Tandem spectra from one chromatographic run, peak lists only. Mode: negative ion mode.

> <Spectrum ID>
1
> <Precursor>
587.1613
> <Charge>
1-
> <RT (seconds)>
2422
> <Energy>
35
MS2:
343.332 [6]
373.221 [14]
399.201 [17]
411.231 [10]
417.143 [100]
458.211 [15]
459.258 [10]
525.325 [25]
527.267 [41]
539.305 [79]
541.232 [10]
543.188 [93]
568.593 [7]
569.286 [45]

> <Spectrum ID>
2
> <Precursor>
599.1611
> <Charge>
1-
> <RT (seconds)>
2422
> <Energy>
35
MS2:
254.030 [100]
272.061 [95]
273.250 [37]
306.201 [33]
325.031 [47]
412.336 [18]
437.283 [63]
467.175 [21]
473.384 [22]
505.457 [29]
554.947 [23]
555.656 [19]
580.225 [62]
581.259 [78]

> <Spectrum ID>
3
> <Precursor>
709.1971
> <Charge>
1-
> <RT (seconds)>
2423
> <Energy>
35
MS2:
267.117 [4]
279.073 [8]
294.128 [10]
297.190 [5]
309.236 [10]
322.158 [4]
323.152 [12]
338.175 [24]
339.275 [6]
341.181 [49]
342.144 [10]
353.185 [100]
354.184 [25]
691.240 [4]

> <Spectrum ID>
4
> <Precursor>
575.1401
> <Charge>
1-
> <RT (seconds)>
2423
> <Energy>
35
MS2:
184.965 [15]
193.126 [3]
301.190 [4]
389.136 [3]
401.236 [8]
413.170 [3]
415.257 [3]
419.205 [6]
433.166 [100]
529.296 [2]
557.140 [4]

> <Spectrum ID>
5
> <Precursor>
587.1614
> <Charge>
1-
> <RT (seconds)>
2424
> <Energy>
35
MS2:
373.321 [10]
399.196 [5]
411.267 [9]
417.245 [100]
458.211 [10]
459.245 [7]
507.593 [5]
523.210 [5]
525.338 [19]
527.234 [20]
539.319 [54]
543.137 [80]
567.067 [7]
569.347 [45]

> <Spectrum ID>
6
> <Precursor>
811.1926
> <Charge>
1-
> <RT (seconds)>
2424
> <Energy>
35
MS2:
563.232 [60]
605.240 [100]
766.924 [48]

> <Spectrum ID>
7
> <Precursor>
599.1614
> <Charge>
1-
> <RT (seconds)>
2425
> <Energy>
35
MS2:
179.078 [16]
210.189 [10]
254.065 [32]
272.102 [100]
291.320 [17]
306.219 [23]
307.265 [17]
423.278 [10]
429.317 [10]
437.249 [41]
503.317 [11]
554.426 [16]
555.288 [16]
581.286 [12]

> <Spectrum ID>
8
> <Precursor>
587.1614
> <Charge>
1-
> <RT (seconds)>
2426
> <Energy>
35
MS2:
249.060 [8]
304.737 [7]
373.280 [11]
399.255 [12]
411.214 [9]
417.185 [97]
434.378 [7]
525.486 [14]
527.138 [33]
539.287 [45]
541.399 [10]
543.295 [100]
557.359 [6]
569.234 [50]

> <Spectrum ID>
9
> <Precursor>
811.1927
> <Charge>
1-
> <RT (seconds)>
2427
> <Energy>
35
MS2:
563.340 [42]
605.316 [100]
766.383 [3]
766.998 [34]

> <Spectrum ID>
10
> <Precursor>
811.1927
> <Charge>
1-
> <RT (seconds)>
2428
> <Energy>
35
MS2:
563.247 [44]
564.386 [16]
605.284 [100]
606.338 [37]
767.000 [42]
768.111 [17]

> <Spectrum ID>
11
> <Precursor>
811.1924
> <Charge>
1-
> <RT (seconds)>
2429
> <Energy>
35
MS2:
563.203 [33]
605.230 [100]
766.998 [35]

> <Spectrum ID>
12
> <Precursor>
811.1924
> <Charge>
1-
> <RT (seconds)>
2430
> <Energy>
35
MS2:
563.219 [35]
564.361 [4]
605.244 [100]
606.292 [12]
766.998 [39]
768.094 [8]

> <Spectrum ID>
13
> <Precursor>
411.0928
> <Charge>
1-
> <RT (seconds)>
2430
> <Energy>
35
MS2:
163.100 [5]
191.980 [7]
206.977 [41]
241.059 [4]
247.283 [3]
278.177 [5]
290.998 [3]
351.099 [100]
365.064 [10]
367.070 [80]
369.372 [3]
370.385 [10]
393.324 [5]
396.346 [4]

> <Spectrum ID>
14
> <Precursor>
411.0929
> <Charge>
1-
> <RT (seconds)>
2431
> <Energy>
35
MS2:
162.980 [6]
192.178 [5]
207.072 [32]
231.126 [4]
240.935 [7]
256.975 [6]
322.953 [5]
351.152 [100]
365.332 [13]
367.076 [27]
369.293 [13]
381.293 [7]
392.452 [7]
393.065 [12]

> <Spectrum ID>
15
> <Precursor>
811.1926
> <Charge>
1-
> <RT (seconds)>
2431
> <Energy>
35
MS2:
563.220 [29]
564.187 [7]
605.255 [100]
606.268 [22]
766.339 [4]
766.991 [30]
768.071 [10]

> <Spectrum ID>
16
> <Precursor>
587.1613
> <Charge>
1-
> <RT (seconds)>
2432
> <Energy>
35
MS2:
365.046 [12]
373.238 [23]
417.150 [86]
418.286 [38]
500.298 [14]
523.369 [22]
526.472 [11]
528.187 [15]
539.258 [55]
540.259 [53]
543.405 [30]
544.192 [100]
569.325 [37]
570.244 [49]

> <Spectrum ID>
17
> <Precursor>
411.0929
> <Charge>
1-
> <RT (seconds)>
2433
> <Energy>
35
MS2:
153.052 [2]
206.983 [33]
241.084 [11]
249.091 [4]
258.979 [3]
351.174 [100]
363.336 [3]
365.048 [12]
367.182 [53]
367.851 [2]
369.248 [6]
383.145 [3]
393.287 [11]
396.358 [3]

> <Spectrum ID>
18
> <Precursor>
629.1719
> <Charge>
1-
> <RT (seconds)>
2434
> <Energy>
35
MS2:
291.220 [29]
413.180 [100]
431.184 [71]
443.098 [43]
457.280 [96]
483.248 [28]
484.346 [74]
485.331 [25]
487.318 [26]
526.290 [47]
527.382 [17]
583.262 [13]
585.347 [32]
611.326 [48]

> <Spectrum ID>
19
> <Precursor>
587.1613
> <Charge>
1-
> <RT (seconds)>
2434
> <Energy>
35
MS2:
365.006 [29]
374.128 [12]
417.294 [27]
418.385 [27]
501.001 [23]
523.236 [13]
524.373 [15]
539.184 [30]
540.102 [23]
543.268 [15]
544.171 [100]
557.303 [11]
569.231 [26]
570.145 [19]

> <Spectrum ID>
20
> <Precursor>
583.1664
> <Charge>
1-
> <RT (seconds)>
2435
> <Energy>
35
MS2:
167.049 [62]
283.195 [5]
301.193 [24]
371.120 [11]
415.221 [100]
417.319 [9]
431.228 [7]
433.240 [36]
451.285 [5]
507.292 [6]
538.762 [9]
539.448 [32]
550.998 [5]
565.331 [10]

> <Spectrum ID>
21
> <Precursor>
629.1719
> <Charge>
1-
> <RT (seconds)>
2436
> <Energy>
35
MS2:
291.247 [11]
413.205 [100]
431.285 [74]
443.192 [18]
457.303 [53]
483.273 [17]
484.369 [48]
485.363 [14]
487.224 [21]
526.368 [9]
583.475 [10]
585.302 [26]
610.355 [13]
611.325 [21]

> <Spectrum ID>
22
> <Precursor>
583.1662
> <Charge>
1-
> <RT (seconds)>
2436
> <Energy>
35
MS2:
166.962 [81]
193.218 [3]
283.244 [6]
301.225 [11]
413.164 [7]
414.192 [7]
415.245 [100]
417.166 [13]
433.198 [25]
451.276 [3]
507.253 [2]
539.271 [13]
551.304 [3]
565.287 [7]

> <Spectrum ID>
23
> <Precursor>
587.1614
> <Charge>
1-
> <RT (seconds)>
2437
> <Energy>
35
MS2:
321.061 [20]
343.253 [24]
365.180 [37]
417.246 [64]
418.246 [42]
501.131 [20]
523.920 [23]
539.229 [51]
540.369 [46]
543.751 [43]
544.450 [100]
569.343 [52]
570.342 [61]
571.367 [18]

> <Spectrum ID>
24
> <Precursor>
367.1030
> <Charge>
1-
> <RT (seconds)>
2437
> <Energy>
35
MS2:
119.051 [19]
163.033 [100]
323.086 [13]

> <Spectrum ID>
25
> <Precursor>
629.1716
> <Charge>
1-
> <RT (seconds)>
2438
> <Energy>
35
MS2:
215.005 [7]
291.142 [9]
413.240 [100]
431.322 [83]
443.186 [9]
457.302 [87]
483.760 [9]
484.523 [7]
487.153 [52]
526.305 [10]
569.127 [7]
585.126 [28]
610.815 [13]
611.450 [38]

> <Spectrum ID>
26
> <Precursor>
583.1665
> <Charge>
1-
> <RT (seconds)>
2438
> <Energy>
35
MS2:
167.023 [93]
193.120 [4]
283.198 [5]
301.132 [5]
343.193 [4]
383.301 [3]
399.116 [3]
401.167 [3]
413.096 [3]
415.191 [100]
417.171 [16]
431.271 [4]
433.169 [22]
539.241 [15]

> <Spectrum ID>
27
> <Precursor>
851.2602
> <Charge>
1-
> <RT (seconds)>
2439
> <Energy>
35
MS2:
267.231 [2]
415.129 [2]
583.261 [100]
688.371 [2]
807.050 [3]

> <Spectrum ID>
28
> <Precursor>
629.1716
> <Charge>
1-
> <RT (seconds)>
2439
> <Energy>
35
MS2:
413.245 [100]
414.260 [43]
431.249 [81]
432.245 [20]
433.143 [10]
457.186 [62]
458.242 [21]
485.315 [13]
487.076 [30]
488.337 [16]
570.477 [13]
585.791 [18]
611.318 [35]
612.274 [23]

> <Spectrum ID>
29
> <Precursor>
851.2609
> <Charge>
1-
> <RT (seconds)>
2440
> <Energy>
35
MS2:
583.233 [100]
765.054 [3]
806.896 [4]

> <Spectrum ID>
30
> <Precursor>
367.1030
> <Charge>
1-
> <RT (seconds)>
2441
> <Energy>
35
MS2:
118.994 [16]
162.975 [100]
279.086 [4]
323.032 [13]
349.118 [2]

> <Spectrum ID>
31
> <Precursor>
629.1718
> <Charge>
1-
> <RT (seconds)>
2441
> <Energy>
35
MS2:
273.165 [12]
291.215 [10]
305.969 [8]
413.200 [100]
414.133 [36]
431.199 [77]
432.327 [13]
457.147 [81]
458.290 [43]
487.274 [31]
585.307 [9]
586.313 [8]
611.299 [24]
612.345 [12]

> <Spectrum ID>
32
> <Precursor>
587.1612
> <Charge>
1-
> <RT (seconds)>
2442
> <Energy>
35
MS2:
189.023 [2]
241.046 [7]
265.156 [8]
285.142 [2]
373.238 [24]
399.278 [26]
417.175 [100]
527.259 [24]
529.231 [33]
545.227 [47]
553.297 [4]
570.722 [5]
571.361 [41]

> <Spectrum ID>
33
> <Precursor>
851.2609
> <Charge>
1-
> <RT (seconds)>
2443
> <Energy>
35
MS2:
267.133 [2]
415.168 [2]
583.209 [100]
807.260 [3]

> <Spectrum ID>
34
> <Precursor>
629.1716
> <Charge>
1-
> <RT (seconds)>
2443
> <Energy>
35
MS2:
413.291 [100]
414.173 [23]
431.175 [94]
432.172 [23]
443.061 [10]
457.177 [80]
458.363 [31]
468.415 [13]
487.093 [30]
488.178 [11]
585.312 [12]
586.334 [9]
611.373 [20]
612.301 [28]

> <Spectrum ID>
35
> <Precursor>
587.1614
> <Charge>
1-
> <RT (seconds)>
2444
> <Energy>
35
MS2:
189.130 [2]
241.128 [5]
265.050 [8]
285.126 [4]
355.250 [2]
373.211 [27]
399.131 [26]
417.202 [100]
527.343 [28]
529.329 [33]
544.674 [4]
545.287 [38]
553.197 [2]
571.250 [45]

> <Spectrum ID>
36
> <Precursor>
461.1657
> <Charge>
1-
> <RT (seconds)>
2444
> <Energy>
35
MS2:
240.985 [4]
293.169 [4]
329.147 [2]
373.271 [3]
415.201 [100]
425.216 [3]

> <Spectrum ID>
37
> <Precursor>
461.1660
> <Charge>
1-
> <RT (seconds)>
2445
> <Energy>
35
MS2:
241.048 [3]
293.137 [2]
367.108 [2]
373.173 [3]
415.220 [100]
425.311 [3]

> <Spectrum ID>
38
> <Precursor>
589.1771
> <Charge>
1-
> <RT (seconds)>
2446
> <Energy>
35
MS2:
189.069 [2]
241.124 [8]
265.179 [8]
285.143 [5]
373.193 [26]
399.171 [27]
417.196 [100]
527.340 [30]
529.255 [34]
540.084 [2]
544.791 [5]
545.425 [34]
553.227 [3]
571.246 [48]

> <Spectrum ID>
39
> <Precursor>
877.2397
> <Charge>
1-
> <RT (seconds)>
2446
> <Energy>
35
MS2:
547.250 [15]
565.352 [9]
715.248 [100]

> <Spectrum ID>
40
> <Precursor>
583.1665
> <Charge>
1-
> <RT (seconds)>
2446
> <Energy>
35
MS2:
167.001 [100]
167.994 [32]
193.028 [4]
415.135 [62]
416.296 [83]
417.288 [4]
433.208 [13]
434.186 [4]
494.491 [4]
538.238 [6]
539.335 [5]
540.291 [10]
565.418 [8]
566.367 [5]

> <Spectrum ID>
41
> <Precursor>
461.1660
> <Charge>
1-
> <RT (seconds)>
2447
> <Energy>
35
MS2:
241.057 [5]
415.181 [100]
425.262 [4]

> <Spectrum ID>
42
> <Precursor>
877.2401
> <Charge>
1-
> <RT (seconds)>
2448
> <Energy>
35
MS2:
547.313 [14]
565.299 [9]
715.290 [100]

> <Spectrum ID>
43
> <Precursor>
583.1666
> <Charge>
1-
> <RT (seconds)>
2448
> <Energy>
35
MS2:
167.033 [100]
168.075 [33]
244.951 [5]
383.277 [5]
415.243 [62]
416.224 [68]
417.214 [7]
422.251 [4]
433.399 [4]
452.363 [6]
540.160 [4]
564.385 [4]
565.264 [5]
566.210 [5]

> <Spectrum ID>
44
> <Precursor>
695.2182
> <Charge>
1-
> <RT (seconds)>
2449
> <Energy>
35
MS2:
279.210 [3]
294.156 [5]
296.703 [4]
297.318 [6]
309.227 [36]
312.222 [8]
324.252 [28]
327.242 [100]
337.159 [4]
339.161 [95]
353.339 [5]
357.266 [12]
651.330 [9]
677.325 [5]

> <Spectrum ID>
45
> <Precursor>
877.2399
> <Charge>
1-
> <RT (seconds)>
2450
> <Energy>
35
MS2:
547.256 [12]
565.283 [9]
715.264 [100]

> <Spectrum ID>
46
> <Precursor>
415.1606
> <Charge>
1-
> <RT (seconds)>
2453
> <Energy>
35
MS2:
130.931 [25]
149.002 [100]
160.861 [18]
187.157 [10]
191.121 [40]
211.145 [17]
220.839 [34]
250.971 [21]
275.183 [10]
293.115 [38]
309.210 [15]
311.043 [13]
327.124 [13]
397.388 [14]

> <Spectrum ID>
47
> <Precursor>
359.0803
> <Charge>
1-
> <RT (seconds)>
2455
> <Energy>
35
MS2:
109.144 [2]
121.934 [6]
124.020 [4]
137.048 [11]
139.005 [30]
187.081 [5]
205.081 [100]
235.041 [12]
248.125 [10]
249.165 [13]
279.149 [18]
315.156 [39]
316.126 [3]
341.252 [5]

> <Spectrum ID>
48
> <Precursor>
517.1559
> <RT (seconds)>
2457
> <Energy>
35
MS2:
163.896 [43]
174.991 [2]
179.020 [100]
216.913 [3]
259.138 [2]
319.126 [3]
337.096 [15]
341.149 [10]
473.162 [5]
499.284 [2]

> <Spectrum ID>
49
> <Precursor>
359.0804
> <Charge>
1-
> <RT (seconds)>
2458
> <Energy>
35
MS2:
122.011 [6]
123.955 [3]
137.017 [11]
139.076 [32]
168.010 [5]
177.203 [3]
187.132 [5]
205.147 [100]
235.045 [12]
247.914 [6]
249.088 [14]
279.151 [20]
315.139 [36]
341.212 [6]

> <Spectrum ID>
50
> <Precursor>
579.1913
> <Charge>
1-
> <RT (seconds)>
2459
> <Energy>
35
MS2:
345.112 [7]
371.185 [46]
381.281 [15]
383.241 [100]
417.480 [13]
427.193 [7]
437.492 [4]
483.263 [5]
531.278 [26]
532.853 [25]
535.297 [9]
543.047 [26]
559.305 [4]
561.190 [10]

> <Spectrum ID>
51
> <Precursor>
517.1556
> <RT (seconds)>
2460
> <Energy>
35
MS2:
164.051 [41]
175.020 [3]
179.065 [100]
217.136 [3]
319.097 [4]
337.065 [16]
341.152 [15]
473.250 [4]
499.259 [4]

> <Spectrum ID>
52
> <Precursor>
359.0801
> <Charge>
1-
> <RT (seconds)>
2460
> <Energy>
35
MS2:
122.046 [6]
137.087 [9]
139.052 [32]
168.054 [4]
187.103 [5]
205.064 [100]
235.061 [9]
248.131 [9]
249.176 [11]
279.133 [22]
313.077 [3]
315.096 [37]
340.294 [3]
341.202 [7]

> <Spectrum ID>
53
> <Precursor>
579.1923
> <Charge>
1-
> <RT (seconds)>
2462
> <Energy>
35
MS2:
254.170 [9]
371.173 [43]
372.251 [100]
381.363 [15]
383.158 [21]
384.289 [13]
532.074 [7]
532.937 [12]
533.833 [60]
536.151 [7]
543.321 [9]
544.273 [6]
561.335 [8]
562.348 [14]

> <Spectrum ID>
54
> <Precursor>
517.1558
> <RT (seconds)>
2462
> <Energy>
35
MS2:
163.933 [47]
179.121 [100]
277.169 [2]
319.018 [4]
337.165 [15]
341.148 [9]
430.887 [2]
471.255 [4]
499.346 [2]

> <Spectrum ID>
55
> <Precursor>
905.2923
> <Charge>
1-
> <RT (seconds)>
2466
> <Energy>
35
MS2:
371.143 [100]
536.987 [3]
861.017 [3]

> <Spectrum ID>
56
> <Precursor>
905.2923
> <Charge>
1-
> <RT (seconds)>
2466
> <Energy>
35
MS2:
361.154 [8]
371.079 [100]
372.185 [60]
474.098 [8]
537.431 [5]
538.335 [5]
564.422 [6]
615.962 [14]
729.391 [8]
744.336 [17]
858.527 [11]
862.724 [6]
885.843 [33]
887.591 [15]

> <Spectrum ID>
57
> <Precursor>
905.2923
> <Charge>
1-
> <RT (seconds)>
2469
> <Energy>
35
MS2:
371.195 [100]
372.230 [87]
526.550 [7]
537.122 [13]
636.365 [14]
638.511 [6]
692.604 [6]
744.213 [23]
776.238 [5]
795.470 [5]
862.400 [25]
884.148 [6]
886.009 [5]
888.378 [21]

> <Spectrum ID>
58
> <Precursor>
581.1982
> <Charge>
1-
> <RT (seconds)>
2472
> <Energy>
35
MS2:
176.938 [4]
371.162 [48]
372.137 [54]
373.164 [100]
413.211 [4]
419.150 [15]
521.174 [5]
533.230 [9]
534.461 [59]
535.117 [32]
537.275 [6]
545.569 [9]
561.430 [8]
563.362 [8]

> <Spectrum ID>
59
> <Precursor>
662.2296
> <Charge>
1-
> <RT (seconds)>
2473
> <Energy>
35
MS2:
194.040 [5]
209.061 [13]
371.215 [100]
533.007 [7]
564.198 [5]
582.545 [2]
586.488 [2]
601.072 [3]
608.754 [4]
618.424 [13]
643.345 [3]
644.778 [4]
647.388 [3]

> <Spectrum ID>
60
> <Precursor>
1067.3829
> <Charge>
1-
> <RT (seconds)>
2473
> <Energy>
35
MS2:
533.381 [37]
619.497 [10]
694.293 [42]
740.151 [11]
743.357 [22]
843.337 [9]
1035.119 [23]
1036.626 [100]
1039.685 [21]
1048.907 [27]
1050.047 [12]

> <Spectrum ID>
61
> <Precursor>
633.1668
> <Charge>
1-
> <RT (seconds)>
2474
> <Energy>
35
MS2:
270.895 [6]
425.151 [7]
432.242 [10]
433.227 [7]
457.059 [11]
458.231 [7]
460.421 [10]
471.181 [19]
503.270 [6]
545.208 [7]
586.359 [50]
587.311 [100]
589.310 [92]
605.170 [5]

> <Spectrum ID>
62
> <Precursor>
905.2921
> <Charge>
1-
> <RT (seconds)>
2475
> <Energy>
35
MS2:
371.204 [100]
372.228 [61]
373.366 [47]
473.332 [15]
535.354 [8]
538.199 [7]
546.328 [11]
547.446 [9]
743.875 [9]
745.189 [52]
845.224 [13]
863.264 [35]
888.553 [14]
889.378 [19]

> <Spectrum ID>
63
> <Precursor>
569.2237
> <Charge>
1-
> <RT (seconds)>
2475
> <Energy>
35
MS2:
365.153 [11]
371.124 [58]
393.369 [45]
405.406 [18]
415.122 [10]
423.065 [11]
483.515 [6]
506.153 [6]
523.391 [20]
525.320 [24]
527.250 [14]
538.214 [19]
539.168 [20]
551.346 [100]

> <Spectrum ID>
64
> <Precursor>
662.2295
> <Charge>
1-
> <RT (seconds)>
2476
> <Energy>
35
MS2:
209.030 [6]
346.218 [3]
371.244 [100]
372.176 [2]
486.516 [3]
524.411 [3]
533.391 [4]
564.117 [5]
568.821 [6]
601.101 [3]
618.245 [3]
626.399 [4]
630.884 [4]
644.084 [6]

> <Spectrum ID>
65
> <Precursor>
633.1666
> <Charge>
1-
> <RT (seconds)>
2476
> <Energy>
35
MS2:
300.869 [3]
376.231 [3]
424.958 [2]
460.300 [2]
471.237 [4]
572.382 [2]
586.590 [8]
587.344 [10]
589.313 [100]
615.356 [2]

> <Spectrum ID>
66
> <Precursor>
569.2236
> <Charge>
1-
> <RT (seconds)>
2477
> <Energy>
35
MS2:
179.025 [8]
210.942 [6]
311.235 [6]
360.341 [5]
367.787 [6]
371.221 [29]
374.324 [6]
392.203 [5]
393.289 [15]
404.261 [5]
445.547 [6]
533.138 [8]
539.434 [10]
551.227 [100]

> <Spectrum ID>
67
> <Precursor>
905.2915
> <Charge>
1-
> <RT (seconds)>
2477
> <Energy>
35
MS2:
371.194 [59]
372.231 [100]
373.389 [37]
465.259 [8]
535.455 [10]
537.022 [7]
625.350 [17]
643.135 [7]
745.383 [12]
785.324 [8]
861.189 [9]
862.748 [9]
863.411 [12]
889.481 [18]

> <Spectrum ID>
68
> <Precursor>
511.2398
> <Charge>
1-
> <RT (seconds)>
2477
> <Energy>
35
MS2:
379.167 [2]
464.779 [6]
465.403 [100]

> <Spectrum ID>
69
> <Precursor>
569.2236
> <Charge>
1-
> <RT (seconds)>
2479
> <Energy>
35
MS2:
359.116 [7]
371.194 [63]
373.212 [9]
393.397 [46]
405.086 [12]
407.664 [6]
421.083 [7]
461.321 [12]
482.106 [6]
491.293 [7]
509.312 [7]
525.396 [15]
533.377 [21]
551.227 [100]

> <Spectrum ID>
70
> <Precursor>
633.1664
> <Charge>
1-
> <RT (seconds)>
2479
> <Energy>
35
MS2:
260.926 [6]
425.185 [9]
433.176 [11]
434.083 [8]
444.281 [6]
460.364 [12]
471.168 [20]
547.343 [7]
586.331 [14]
587.152 [60]
589.289 [100]
591.570 [6]
614.293 [11]
615.483 [6]

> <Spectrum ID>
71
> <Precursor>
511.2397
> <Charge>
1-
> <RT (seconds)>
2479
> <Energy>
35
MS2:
379.350 [2]
465.288 [100]

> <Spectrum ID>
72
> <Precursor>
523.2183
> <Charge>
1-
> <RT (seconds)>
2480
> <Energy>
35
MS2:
347.329 [3]
361.244 [100]
505.160 [3]

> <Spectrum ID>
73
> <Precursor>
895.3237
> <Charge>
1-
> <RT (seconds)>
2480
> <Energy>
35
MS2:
371.203 [100]
523.266 [15]
552.412 [6]
569.555 [10]
570.291 [11]
613.057 [13]
733.296 [24]
743.519 [6]
814.352 [10]
836.153 [11]
850.409 [13]
851.084 [8]
862.680 [7]
876.424 [10]

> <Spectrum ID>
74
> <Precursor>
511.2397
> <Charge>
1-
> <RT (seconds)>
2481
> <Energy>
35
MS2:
465.362 [100]

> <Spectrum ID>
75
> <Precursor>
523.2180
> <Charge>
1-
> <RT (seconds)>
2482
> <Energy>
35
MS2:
361.242 [100]

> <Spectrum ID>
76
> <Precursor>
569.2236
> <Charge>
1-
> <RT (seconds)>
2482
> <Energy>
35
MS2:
179.091 [7]
210.028 [6]
253.295 [4]
254.159 [18]
272.158 [9]
297.189 [16]
384.248 [3]
441.324 [23]
477.187 [3]
510.162 [2]
526.170 [3]
552.282 [100]

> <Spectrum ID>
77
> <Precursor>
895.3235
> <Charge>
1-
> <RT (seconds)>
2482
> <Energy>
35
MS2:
369.203 [8]
371.218 [100]
388.888 [14]
447.041 [7]
523.204 [14]
569.600 [8]
579.233 [8]
709.359 [6]
717.492 [7]
732.313 [8]
733.338 [41]
811.288 [6]
836.462 [22]
851.174 [10]

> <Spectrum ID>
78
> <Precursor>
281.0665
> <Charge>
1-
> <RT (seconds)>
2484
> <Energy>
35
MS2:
193.028 [100]
237.149 [4]

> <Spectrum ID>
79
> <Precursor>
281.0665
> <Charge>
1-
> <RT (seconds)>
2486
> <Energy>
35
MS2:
193.020 [100]
237.092 [5]

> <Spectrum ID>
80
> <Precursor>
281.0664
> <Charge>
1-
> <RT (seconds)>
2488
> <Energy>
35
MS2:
192.988 [100]
237.135 [3]

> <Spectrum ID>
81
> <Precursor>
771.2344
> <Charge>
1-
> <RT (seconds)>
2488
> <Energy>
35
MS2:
281.012 [100]
488.665 [2]
489.322 [24]
726.324 [3]
727.410 [17]
740.819 [2]
753.296 [2]

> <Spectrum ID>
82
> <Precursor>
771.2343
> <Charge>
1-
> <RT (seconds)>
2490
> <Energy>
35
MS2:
281.031 [100]
488.727 [3]
489.371 [19]
727.500 [10]

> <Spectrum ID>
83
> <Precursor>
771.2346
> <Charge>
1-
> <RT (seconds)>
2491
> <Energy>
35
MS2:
281.013 [100]
489.150 [20]
726.329 [2]
727.464 [10]

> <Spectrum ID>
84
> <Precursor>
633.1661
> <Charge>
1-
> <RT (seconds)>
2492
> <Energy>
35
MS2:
306.154 [2]
343.315 [5]
431.887 [2]
433.210 [2]
445.220 [21]
457.353 [3]
473.481 [2]
529.603 [2]
544.115 [3]
588.111 [29]
589.027 [3]
590.352 [100]
605.339 [2]
615.664 [4]

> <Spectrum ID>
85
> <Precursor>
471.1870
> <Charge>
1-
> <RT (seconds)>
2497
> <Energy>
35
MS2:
243.199 [4]
249.029 [12]
306.282 [4]
338.196 [8]
339.797 [10]
383.203 [9]
389.265 [6]
391.344 [11]
409.260 [10]
423.120 [4]
425.236 [100]
427.195 [27]
449.161 [4]
453.209 [13]

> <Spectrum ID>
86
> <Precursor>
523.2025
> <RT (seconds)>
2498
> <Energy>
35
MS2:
155.134 [3]
199.119 [43]
229.039 [3]
241.156 [5]
271.046 [8]
301.167 [20]
343.254 [2]
347.296 [10]
361.106 [100]
479.297 [5]
505.246 [3]

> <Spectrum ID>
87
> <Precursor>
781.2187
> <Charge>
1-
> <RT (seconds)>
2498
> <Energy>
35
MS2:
737.278 [100]

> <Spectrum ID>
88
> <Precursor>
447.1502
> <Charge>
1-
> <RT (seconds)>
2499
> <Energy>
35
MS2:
167.053 [7]
192.878 [14]
267.246 [7]
279.325 [8]
285.066 [24]
327.189 [18]
339.183 [9]
355.268 [7]
359.322 [39]
360.433 [12]
384.400 [13]
401.079 [66]
403.269 [100]
429.219 [38]

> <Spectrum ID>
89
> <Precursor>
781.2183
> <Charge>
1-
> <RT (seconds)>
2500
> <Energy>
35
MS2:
737.302 [100]

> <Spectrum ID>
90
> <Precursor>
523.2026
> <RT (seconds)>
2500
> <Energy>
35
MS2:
155.132 [4]
199.091 [36]
241.113 [4]
271.056 [5]
301.101 [20]
343.096 [3]
347.305 [5]
361.139 [100]
479.305 [3]

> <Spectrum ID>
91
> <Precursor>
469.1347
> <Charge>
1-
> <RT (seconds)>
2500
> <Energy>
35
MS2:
389.319 [3]
407.236 [5]
423.116 [100]

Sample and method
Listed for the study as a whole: Petroselinum crispum, blank sample
Acquired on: LTQ-FT (Thermo Fisher Scientific)
Run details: organism: Petroselinum crispum; treatment: cultivation shelf grown; cultivar: Paramount; tissue: root
Study: LC-MS analysis of parsley
